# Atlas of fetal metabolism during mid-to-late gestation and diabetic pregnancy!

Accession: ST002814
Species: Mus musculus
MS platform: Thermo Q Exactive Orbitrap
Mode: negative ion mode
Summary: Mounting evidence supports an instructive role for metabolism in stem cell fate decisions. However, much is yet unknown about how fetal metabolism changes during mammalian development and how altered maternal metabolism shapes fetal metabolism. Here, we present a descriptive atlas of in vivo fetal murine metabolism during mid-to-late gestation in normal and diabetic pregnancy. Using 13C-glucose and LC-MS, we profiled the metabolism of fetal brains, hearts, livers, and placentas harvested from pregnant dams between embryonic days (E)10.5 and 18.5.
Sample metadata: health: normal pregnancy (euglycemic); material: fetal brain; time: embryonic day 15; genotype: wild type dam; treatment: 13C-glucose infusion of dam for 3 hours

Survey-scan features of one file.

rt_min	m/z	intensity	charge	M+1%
18.35	162.958	2.0e6	1	1
18.35	294.901	1.7e6	1	3
18.35	334.893	1.4e6	1	3
18.35	312.912	5.5e5	1	4
18.40	100.984	1.3e7	1	1
18.40	122.965	8.8e6	1	1
18.40	188.937	5.2e6	1	2
18.40	166.955	3.4e6	1	2
18.40	184.966	3.3e6	1	2
18.40	206.948	1.8e6	1	3
18.40	171.958	4.4e5	-	-
18.40	80.010	3.8e5	-	-
18.40	272.920	3.3e5	-	-
18.40	96.986	2.4e5	-	-
18.46	408.852	2.7e5	-	-
18.52	416.838	5.3e5	-	-
18.58	244.904	8.3e5	-	-
18.58	310.875	5.3e5	-	-
18.58	350.867	3.8e5	-	-
18.58	432.812	3.1e5	-	-
18.64	204.911	2.1e6	1	2
18.64	72.968	1.7e6	-	-
18.64	95.984	5.6e5	-	-
18.64	326.849	4.0e5	-	-
18.64	366.841	2.6e5	-	-
18.64	448.786	2.3e5	-	-
18.69	154.913	1.1e6	-	-
18.69	260.878	7.2e5	1	3
18.69	94.991	4.1e5	-	-
18.75	72.968	5.3e6	-	-
18.75	200.940	1.0e6	1	3
18.75	156.950	7.1e5	-	-
18.75	342.822	3.5e5	-	-
18.81	138.939	4.2e6	1	1
18.81	182.929	2.3e6	1	3
18.92	116.957	2.7e7	1	1
18.92	160.947	1.0e7	1	2
18.92	72.968	6.7e6	-	-
18.92	220.885	4.3e6	1	2
18.92	95.984	2.1e6	-	-
18.92	276.851	1.1e6	1	3
18.92	320.841	7.7e5	-	-
18.92	358.796	6.4e5	1	4
18.92	172.924	5.5e5	-	-
18.92	74.966	4.8e5	-	-
18.92	420.796	3.1e5	-	-
18.92	282.885	2.6e5	-	-
18.98	198.903	8.5e6	1	2
18.98	236.859	7.9e6	1	2
18.98	154.913	6.0e6	1	1
18.98	139.973	2.4e6	-	-
18.98	336.815	1.7e6	1	4
18.98	216.914	1.6e6	1	2
18.98	298.859	1.2e6	1	3
18.98	292.825	9.6e5	1	2
18.98	260.904	9.2e5	1	4
18.98	254.870	6.2e5	-	-
18.98	436.770	5.6e5	1	5
18.98	374.770	4.4e5	-	-
18.98	398.814	3.2e5	-	-
19.03	72.968	6.6e6	-	-
19.09	116.943	2.4e5	-	-
19.26	72.968	3.1e6	-	-
19.72	94.979	1.1e6	-	-
20.07	204.911	2.7e5	1	2
20.88	94.991	6.2e5	-	-
21.52	94.991	6.3e5	-	-
22.84	283.262	1.0e6	1	19
22.84	116.926	3.7e5	-	-
22.84	194.904	3.1e5	-	-
22.84	325.182	2.4e5	1	18
22.89	311.166	2.4e5	1	20
22.95	172.956	7.9e5	-	-
22.95	170.995	2.6e5	1	4
23.00	94.979	1.8e6	-	-
23.11	94.979	1.8e6	-	-
23.64	94.979	1.7e6	-	-
23.70	128.995	3.4e5	-	-
23.76	135.943	8.8e5	1	4
24.48	128.995	3.5e5	-	-
25.45	128.995	3.4e5	-	-
25.80	94.979	1.1e6	-	-
26.10	128.995	3.6e5	-	-
26.56	128.995	3.5e5	-	-
27.15	128.995	3.4e5	-	-
